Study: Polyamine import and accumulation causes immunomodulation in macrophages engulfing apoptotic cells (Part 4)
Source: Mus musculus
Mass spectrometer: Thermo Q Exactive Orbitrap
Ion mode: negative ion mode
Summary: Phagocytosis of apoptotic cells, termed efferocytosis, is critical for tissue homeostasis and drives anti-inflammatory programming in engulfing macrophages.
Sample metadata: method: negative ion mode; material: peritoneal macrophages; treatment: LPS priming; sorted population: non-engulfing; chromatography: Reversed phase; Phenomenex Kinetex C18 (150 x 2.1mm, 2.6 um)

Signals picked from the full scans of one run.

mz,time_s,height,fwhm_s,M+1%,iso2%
73.028,110,1.9e5,68,-,-
283.137,110,1.7e5,2,-,-
125.034,110,1.6e5,64,-,-
116.933,110,1.4e5,4,-,-
112.039,110,1.1e5,28,-,-
146.023,110,1.0e5,5,-,-
135.044,110,8.9e4,5,-,-
91.002,110,8.4e4,26,-,-
256.191,110,7.0e4,1,-,-
381.101,110,5.2e4,6,-,-
277.144,110,4.4e4,2,-,-
253.093,110,3.6e4,7,-,-
343.212,110,3.1e4,1,-,-
112.988,110,2.7e4,7,-,-
162.099,110,2.7e4,7,-,-
131.984,110,2.6e4,17,-,-
152.001,110,2.5e4,16,-,-
83.026,110,2.3e4,9,-,-
139.061,110,2.3e4,9,-,-
205.072,110,2.2e4,10,-,-
115.029,110,2.1e4,10,-,-
183.066,110,1.8e4,9,-,-
178.993,110,1.7e4,3,-,-
146.054,110,1.5e4,5,-,-
128.034,110,2.2e5,62,-,-
151.039,110,1.5e5,2,-,-
287.087,110,7.9e4,5,-,-
534.984,110,7.2e4,1,-,-
112.998,110,7.0e4,56,-,-
153.066,110,2.9e4,12,-,-
242.073,110,2.0e4,3,-,-
174.077,110,1.8e4,7,-,-
171.138,110,3.7e4,12,-,-
276.053,110,2.4e4,6,-,-
239.061,110,2.2e4,5,-,-
136.015,110,2.0e4,2,-,-
168.040,110,2.0e4,5,-,-
216.088,110,1.8e4,7,-,-
176.045,110,1.7e4,5,-,-
309.153,111,1.9e5,3,14,-
252.103,111,1.4e5,6,-,-
96.008,111,1.4e5,69,-,-
139.050,111,7.1e4,16,-,-
225.061,111,5.2e4,2,-,-
125.899,111,4.9e4,4,-,-
221.112,111,3.4e4,9,-,-
277.184,111,2.5e4,4,-,-
360.066,111,1.9e4,5,-,-
123.030,111,1.9e4,4,-,-
106.048,111,1.8e4,6,-,-
134.023,111,1.8e4,4,-,-
554.346,111,1.6e4,3,-,-
184.062,111,1.6e4,4,-,-
118.028,111,1.5e4,2,-,-
365.140,111,1.4e5,2,-,-
165.040,111,1.3e5,3,-,-
151.060,111,7.2e4,16,-,-
215.165,111,7.1e4,3,-,-
126.055,111,4.4e4,18,-,-
159.083,111,4.3e4,14,-,-
126.018,111,3.3e4,27,-,-
452.278,111,2.5e4,2,-,-
153.029,111,2.4e4,13,-,-
182.988,112,2.4e5,3,-,-
199.133,112,1.8e5,2,12,-
144.044,112,1.4e5,2,-,-
236.105,112,6.7e4,2,-,-
79.955,112,2.2e4,2,-,-
177.967,112,2.1e4,7,-,-
135.011,112,1.9e4,6,-,-
187.009,112,1.6e4,2,-,-
275.168,112,5.2e4,3,-,-
313.114,112,4.0e4,9,-,-
223.028,112,2.9e4,3,-,-
194.973,112,2.3e4,12,-,-
171.957,112,1.8e4,5,-,-
201.025,112,1.7e4,3,-,-
73.011,112,1.4e4,9,-,-
407.280,112,1.3e5,2,26,-
88.002,112,6.8e4,60,-,-
147.945,112,2.2e4,10,-,-
580.361,112,1.9e4,5,-,-
323.168,113,2.2e5,2,20,-
233.066,113,2.0e5,2,-,-
100.002,113,1.4e5,62,-,-
102.018,113,1.2e5,68,-,-
234.975,113,9.2e4,5,-,-
187.060,113,8.1e4,3,-,-
279.163,113,7.6e4,2,-,-
130.050,113,7.3e4,19,-,-
369.127,113,7.1e4,1,-,-
369.155,113,6.9e4,1,-,-
355.139,113,6.4e4,2,-,-
99.007,113,5.7e4,13,-,-
447.143,113,5.6e4,2,-,-
201.040,113,5.4e4,2,-,-
127.013,113,5.4e4,36,-,-
407.173,113,3.7e4,2,-,-
551.253,113,3.3e4,1,-,-
411.093,113,3.2e4,2,-,-
211.133,113,2.9e4,2,-,-
159.938,113,2.3e4,2,-,-
129.018,113,2.2e4,5,-,-
97.003,113,2.2e4,35,-,-
81.033,113,2.0e4,2,-,-
103.017,113,2.0e4,1,-,-
100.022,113,1.8e4,24,-,-
135.970,113,1.5e4,4,-,-
173.117,113,1.4e4,3,-,-
114.933,113,2.5e5,16,-,-
222.120,113,1.8e5,11,-,-
118.925,113,1.4e5,12,-,-
92.973,113,1.4e5,13,-,-
125.899,113,1.0e5,5,-,-
283.103,113,9.3e4,9,-,-
359.065,113,9.1e4,8,-,-
123.007,113,8.9e4,4,-,-
188.971,113,8.8e4,4,-,-
111.007,113,8.1e4,3,-,-
158.938,113,6.5e4,3,-,-
623.344,113,6.3e4,1,-,-
93.033,113,5.8e4,3,-,-
77.792,113,5.5e4,2,-,-
130.058,113,4.8e4,28,-,-
94.970,113,4.6e4,13,-,-
139.002,113,4.6e4,2,-,-
185.045,113,4.5e4,2,-,-
127.896,113,4.1e4,4,-,-
137.023,113,3.7e4,17,-,-
97.028,113,3.5e4,2,-,-
236.971,113,3.2e4,7,-,-
84.950,113,3.1e4,3,-,-
197.026,113,3.0e4,4,-,-
155.070,113,2.6e4,7,-,-
271.191,113,2.5e4,3,-,-
139.014,113,2.2e4,20,-,-
132.044,113,2.2e4,2,-,-
194.905,113,2.2e4,7,-,-
139.039,113,2.0e4,1,-,-
143.034,113,1.9e4,1,-,-
136.039,113,1.8e4,2,-,-
237.098,113,1.1e5,10,-,-
138.018,113,1.1e5,2,-,-
297.119,113,9.3e4,9,-,-
270.207,113,6.7e4,1,-,-
105.018,113,5.6e4,16,-,-
160.934,113,5.0e4,7,-,-
255.232,113,3.7e4,22,-,-
221.957,113,3.2e4,8,-,-
235.973,114,6.3e4,6,-,-
208.104,114,4.7e4,8,-,-
464.314,114,2.3e4,10,-,-
160.938,114,1.6e4,3,-,-
183.010,114,2.3e5,4,-,-
337.184,114,1.5e5,3,20,-
353.199,114,1.4e5,2,21,-
651.375,114,8.5e4,1,33,-
223.124,114,8.0e4,7,-,-
135.944,114,5.3e4,7,-,-
160.867,114,4.1e4,3,-,-
425.109,114,3.9e4,2,-,-
461.159,114,2.5e4,2,-,-
115.919,114,6.7e4,49,-,-
482.254,114,5.0e4,3,-,-
397.226,114,4.8e4,2,-,-
81.296,114,4.7e4,2,-,-
673.357,114,3.6e4,1,-,-
357.174,114,2.0e4,1,-,-
421.226,114,2.0e4,2,-,-
602.346,114,2.0e4,2,-,-
478.293,114,1.7e4,4,-,-
132.866,115,5.0e4,4,-,-
449.249,115,3.8e4,2,-,-
279.082,115,2.5e4,3,-,-
356.166,115,2.4e4,1,-,-
102.029,115,1.8e4,4,-,-
129.969,115,1.4e4,2,-,-
158.870,115,5.4e4,3,-,-
239.095,115,5.1e4,3,-,-
309.205,115,4.3e4,2,-,-
189.112,115,4.2e4,2,-,-
443.195,115,3.7e4,13,-,-
303.199,115,3.5e4,2,-,-
137.939,115,2.6e4,5,-,-
293.098,115,2.2e4,3,-,-
389.273,115,2.2e4,11,-,-
125.096,115,2.1e4,3,-,-
295.085,115,1.7e4,8,-,-
205.107,115,1.6e4,3,-,-
113.096,115,1.5e4,2,-,-
120.995,115,1.5e4,4,-,-
157.086,116,2.0e5,3,12,-
407.187,116,1.5e5,3,24,-
135.893,116,1.1e5,2,-,-
159.101,116,7.5e4,2,-,-
169.833,116,7.4e4,2,-,-
421.202,116,6.5e4,2,-,-
167.835,116,6.3e4,2,-,-
582.377,116,5.4e4,7,-,-
132.899,116,4.8e4,3,-,-
171.830,116,4.8e4,2,-,-
665.391,116,4.3e4,1,-,-
155.106,116,3.1e4,3,-,-
449.312,116,2.6e4,2,-,-
137.890,116,2.6e4,2,-,-
201.065,116,2.5e4,2,-,-
100.932,116,2.5e4,14,-,-
227.068,116,2.3e4,2,-,-
216.853,116,2.1e4,2,-,-
126.066,116,1.5e4,11,-,-
337.205,116,1.6e5,2,-,-
307.194,116,7.8e4,2,-,-
599.319,116,4.7e4,1,-,-
679.406,116,4.5e4,1,-,-
153.991,116,4.1e4,11,-,-
203.128,116,4.1e4,2,-,-
84.800,116,3.3e4,2,-,-
370.182,116,2.5e4,1,-,-
551.380,116,1.6e4,1,-,-
131.989,116,1.6e4,11,-,-
417.267,116,1.5e4,10,-,-
335.189,116,1.4e4,2,-,-
473.402,116,9.1e4,3,37,-
213.149,116,5.8e4,6,-,-
290.197,116,5.1e4,2,-,-
367.231,116,4.7e4,2,-,-
568.361,116,4.4e4,7,39,-
168.988,116,3.1e4,10,-,-
221.103,116,2.9e4,14,-,-
152.034,116,2.2e4,3,-,-
383.174,116,1.9e4,8,-,-
151.014,116,1.8e4,8,-,-
444.197,116,1.6e4,6,-,-
135.970,116,1.5e4,7,-,-
473.282,117,1.5e5,2,24,-
353.215,117,1.2e5,3,30,-
436.283,117,8.4e4,4,-,-
225.124,117,6.7e4,1,-,-
381.231,117,5.4e4,2,-,-
144.040,117,2.9e4,22,-,-
417.210,117,2.9e4,2,-,-
812.542,117,1.6e4,7,-,-
311.117,117,1.2e4,7,-,-
381.246,117,3.1e4,2,-,-
88.011,117,1.0e4,5,-,-
321.210,117,5.1e4,2,-,-
106.035,117,2.2e4,3,-,-
425.257,117,1.8e4,2,-,-
844.607,117,1.8e4,8,-,-
212.978,117,1.4e4,7,-,-
267.109,117,1.1e4,3,-,-
578.346,118,6.3e4,3,35,-
564.330,118,5.5e4,3,31,-
497.167,118,2.5e4,8,-,-
142.974,118,1.9e4,5,-,-
395.247,118,1.4e4,2,-,-
405.304,118,1.3e4,9,-,-
830.591,118,1.2e4,6,-,-
100.022,118,1.0e4,3,-,-
489.277,118,6.2e4,2,28,-
369.020,118,3.7e4,9,-,-
99.007,118,2.8e4,4,-,-
126.995,118,1.4e4,2,-,-
141.054,118,8.8e3,3,-,-
788.544,119,8.9e4,10,-,-
366.165,119,3.5e4,10,-,-
383.036,119,3.1e4,11,-,-
463.264,119,3.0e4,3,63,-
804.575,119,2.9e4,7,40,-
116.931,119,1.8e4,7,-,-
469.283,119,1.8e4,9,-,-
197.013,119,1.4e4,4,-,-
285.207,119,1.3e4,2,-,-
357.122,119,3.5e4,10,-,-
371.138,119,3.0e4,13,-,-
832.607,119,2.5e4,6,59,-
297.047,119,2.0e4,2,-,-
294.982,119,1.5e4,2,-,-
430.181,119,1.3e4,8,-,-
408.267,119,1.1e4,12,-,-
839.562,119,1.0e4,5,-,-
811.532,119,1.8e4,7,-,-
834.528,119,1.4e4,6,-,-
444.142,119,1.4e4,6,-,-
462.298,119,1.4e4,4,-,-
419.283,119,1.3e4,7,-,-
467.286,120,2.2e5,33,28,-
818.591,120,3.1e4,10,-,-
403.288,120,3.1e4,10,-,-
846.621,120,2.7e4,9,-,-
786.529,120,2.6e4,7,-,-
405.267,120,2.6e4,3,-,-
367.160,120,2.1e4,9,-,-
391.288,120,1.4e4,9,-,-
503.162,120,1.1e4,7,-,-
403.252,120,1.1e4,8,-,-
520.392,120,1.0e4,18,-,-
365.163,120,1.5e5,12,-,-
453.270,120,1.4e5,14,26,-
429.180,120,5.1e4,10,-,-
407.265,120,4.4e4,13,-,-
789.548,120,4.0e4,9,-,-
286.202,120,2.7e4,2,-,-
760.513,120,1.8e4,6,53,-
361.278,120,1.3e4,14,-,-
100.959,120,6.5e3,3,-,-
223.028,121,1.4e5,2,-,-
305.197,121,1.2e5,15,18,-
240.058,121,9.6e4,2,-,-
241.056,121,7.8e4,2,-,-
160.910,121,3.9e4,7,-,-
411.169,121,3.8e4,10,29,-
419.151,121,3.7e4,9,-,-
425.185,121,3.6e4,14,33,-
810.528,121,3.3e4,9,-,-
224.027,121,1.9e4,2,-,-
421.148,121,1.7e4,6,-,-
838.559,121,1.7e4,8,-,-
465.304,121,1.6e4,2,-,-
836.543,121,1.6e4,7,61,-
449.294,121,6.9e3,9,-,-
787.532,121,1.3e4,5,-,-
120.037,121,8.4e3,3,-,-
107.036,122,4.4e4,12,-,-
169.122,122,2.7e4,3,-,-
367.214,122,1.7e4,12,-,-
455.267,122,8.3e3,9,-,-
135.893,122,6.0e4,11,-,-
395.243,122,4.2e4,2,27,-
132.899,122,2.8e4,12,-,-
225.110,122,2.4e4,2,-,-
160.955,122,1.9e4,2,-,-
162.952,122,1.3e4,2,-,-
243.196,123,1.2e4,2,-,-
136.890,123,1.6e5,11,-,-
227.165,123,1.5e5,3,15,-
519.390,123,3.3e4,22,-,-
137.890,123,1.8e4,11,-,-
223.133,123,1.6e4,2,-,-
403.324,123,9.0e3,8,-,-
404.291,123,8.0e3,3,-,-
431.184,124,3.7e4,2,-,-
191.107,124,1.7e4,2,-,-
313.238,124,1.5e4,3,-,-
241.180,124,1.0e4,3,-,-
285.207,124,6.1e3,2,-,-
445.199,124,4.9e4,2,-,-
867.516,124,1.7e4,2,-,-
170.071,124,6.2e3,5,-,-
473.217,125,1.5e4,4,-,-
211.133,125,2.5e4,2,-,-
843.517,125,1.4e4,2,-,-
459.202,125,7.1e3,2,-,-
121.028,127,3.8e4,4,-,-
202.109,127,4.8e3,4,-,-
313.078,128,3.1e4,2,-,-
341.173,128,2.5e4,25,-,-
116.923,128,1.5e4,3,-,-
389.288,128,6.3e3,7,-,-
446.241,128,5.6e3,4,-,-
167.045,128,5.5e3,7,-,-
593.372,128,5.2e3,5,-,-
171.138,129,2.0e5,2,9,-
198.041,130,6.0e3,4,-,-
118.013,130,6.0e3,3,-,-
271.227,131,1.9e4,2,-,-
76.002,131,8.2e3,7,-,-
244.083,132,9.1e3,4,-,-
269.212,132,2.1e4,3,-,-
221.154,132,1.8e4,2,-,-
343.171,132,1.4e4,16,-,-
168.999,132,7.9e3,5,-,-
445.238,133,2.7e4,18,-,-
89.994,133,8.1e3,9,-,-
233.154,134,4.2e4,2,-,-
207.088,134,8.1e3,13,-,-
185.154,134,4.3e4,2,-,-
81.008,134,1.0e4,2,-,-
205.965,134,8.4e3,2,-,-
116.923,135,2.6e4,4,-,-
246.099,135,1.0e4,7,-,-
147.055,135,9.6e3,7,-,-
99.007,135,9.4e3,7,-,-
123.006,135,9.1e3,11,-,-
242.115,135,8.3e3,5,-,-
162.085,135,7.7e3,9,-,-
85.998,135,1.2e4,12,-,-
165.985,135,1.1e4,11,-,-
142.014,135,1.1e4,4,-,-
168.077,135,9.9e3,20,-,-
293.126,135,9.0e3,2,-,-
73.015,135,1.7e5,18,-,-
92.010,135,2.9e4,5,-,-
174.085,135,1.0e4,10,-,-
116.931,136,1.9e4,7,-,-
151.069,136,1.5e4,8,-,-
185.070,136,1.2e4,6,-,-
170.071,136,1.1e4,9,-,-
106.048,136,2.0e4,5,-,-
267.111,136,1.1e4,5,-,-
